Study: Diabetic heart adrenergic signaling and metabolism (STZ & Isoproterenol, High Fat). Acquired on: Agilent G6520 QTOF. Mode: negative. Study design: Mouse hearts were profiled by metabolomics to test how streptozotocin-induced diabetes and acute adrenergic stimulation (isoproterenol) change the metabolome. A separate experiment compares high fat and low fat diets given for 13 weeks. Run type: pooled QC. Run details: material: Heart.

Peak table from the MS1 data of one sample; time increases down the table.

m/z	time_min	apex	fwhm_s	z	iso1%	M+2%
445.346	2.14	2.0e3	13	-	-	-
786.568	2.14	1.7e3	7	1	49	-
150.000	2.14	1.4e3	20	-	-	-
172.948	2.14	1.4e3	12	-	-	-
832.477	2.16	4.0e3	7	1	47	41
551.311	2.16	3.8e3	24	-	-	-
821.571	2.16	1.8e3	28	-	-	-
509.342	2.16	1.4e3	9	-	-	-
450.159	2.16	1.2e3	22	-	-	-
772.557	2.17	4.3e3	14	1	46	-
872.563	2.17	4.2e3	10	1	47	50
807.583	2.17	4.2e3	8	-	-	-
750.518	2.17	3.9e3	23	-	-	-
716.500	2.17	2.8e3	25	1	50	-
800.533	2.17	2.4e3	21	1	74	-
438.232	2.17	2.3e3	6	-	-	-
880.509	2.17	2.0e3	12	1	59	91
809.585	2.17	1.9e3	7	-	-	-
898.568	2.17	1.8e3	9	-	-	-
804.528	2.17	1.5e3	16	-	-	-
851.611	2.17	1.5e3	13	-	-	-
302.053	2.17	1.4e3	15	-	-	-
937.971	2.17	1.2e3	15	-	-	-
744.520	2.17	9.8e2	25	-	-	-
871.559	2.17	8.4e2	11	-	-	-
365.231	2.19	4.3e3	10	1	23	-
419.275	2.19	3.6e3	7	1	30	-
421.284	2.19	3.3e3	11	1	31	-
447.307	2.19	2.0e3	8	1	34	-
1165.218	2.19	1.6e3	13	1	84	64
885.530	2.19	1.2e3	14	1	65	-
593.328	2.19	8.7e2	6	-	-	-
247.031	2.19	8.6e2	11	-	-	-
601.446	2.21	3.8e3	8	-	-	-
652.492	2.21	3.6e3	10	-	-	-
587.300	2.21	3.5e3	13	1	61	78
513.314	2.21	3.4e3	6	1	35	52
753.514	2.21	3.1e3	5	1	57	59
603.470	2.21	2.5e3	6	-	-	-
1015.188	2.21	1.1e3	9	-	-	-
1163.223	2.21	1.1e3	13	1	106	-
1151.170	2.22	4.1e3	13	1	63	50
602.498	2.22	4.1e3	13	-	-	-
449.156	2.22	3.3e3	24	-	-	-
751.531	2.22	3.0e3	17	1	52	-
314.074	2.22	2.9e3	9	-	-	-
689.471	2.22	2.1e3	11	1	60	63
674.558	2.22	1.6e3	13	-	-	-
549.290	2.22	1.6e3	17	-	-	-
707.497	2.22	1.5e3	9	-	-	-
1017.184	2.22	1.4e3	10	1	77	51
780.526	2.22	1.4e3	19	1	62	-
941.175	2.22	9.8e2	5	1	67	88
435.309	2.22	8.8e2	8	-	-	-
669.456	2.22	8.6e2	10	-	-	-
315.078	2.24	4.3e3	8	1	21	-
689.464	2.24	2.1e3	7	1	59	-
700.572	2.24	2.1e3	12	-	-	-
604.497	2.24	1.7e3	6	-	-	-
523.268	2.24	1.3e3	21	-	-	-
263.032	2.24	1.2e3	10	-	-	-
449.312	2.24	9.9e2	9	-	-	-
685.559	2.26	3.3e3	14	-	-	-
668.547	2.26	2.2e3	14	1	61	-
281.027	2.26	2.1e3	11	-	-	-
715.478	2.26	1.2e3	9	-	-	-
1016.190	2.26	1.2e3	9	-	-	-
737.524	2.26	9.0e2	12	-	-	-
1149.172	2.27	2.6e3	13	1	113	-
1121.982	2.27	1.9e3	21	1	35	-
781.519	2.27	8.4e2	7	-	-	-
729.495	2.29	4.1e3	13	1	60	48
136.883	2.29	3.1e3	13	-	-	-
753.525	2.29	2.2e3	7	-	-	-
691.952	2.29	1.3e3	18	-	-	-
662.470	2.29	1.3e3	12	-	-	-
615.876	2.29	1.2e3	13	-	-	-
135.886	2.29	1.1e3	10	-	-	-
698.560	2.29	1.1e3	6	-	-	-
779.519	2.29	9.0e2	11	-	-	-
685.471	2.31	2.0e3	8	-	-	-
1009.970	2.31	1.5e3	22	-	-	-
832.604	2.31	1.4e3	11	-	-	-
670.546	2.31	1.2e3	12	1	62	73
737.314	2.31	1.1e3	12	1	68	65
128.027	2.31	1.1e3	60	-	-	-
717.499	2.31	1.0e3	15	-	-	-
993.916	2.31	9.9e2	12	-	-	-
517.131	2.31	9.0e2	4	-	-	-
877.915	2.31	8.9e2	9	-	-	-
304.050	2.31	8.8e2	12	-	-	-
117.921	2.31	8.8e2	11	-	-	-
889.933	2.31	8.5e2	12	-	-	-
646.534	2.32	4.0e3	8	1	45	43
465.152	2.32	2.9e3	16	-	-	-
658.522	2.32	2.8e3	7	-	-	-
991.919	2.32	2.2e3	15	-	-	-
1112.950	2.32	2.1e3	15	1	32	-
1159.954	2.32	1.8e3	17	-	-	-
124.000	2.32	1.2e3	11	-	-	-
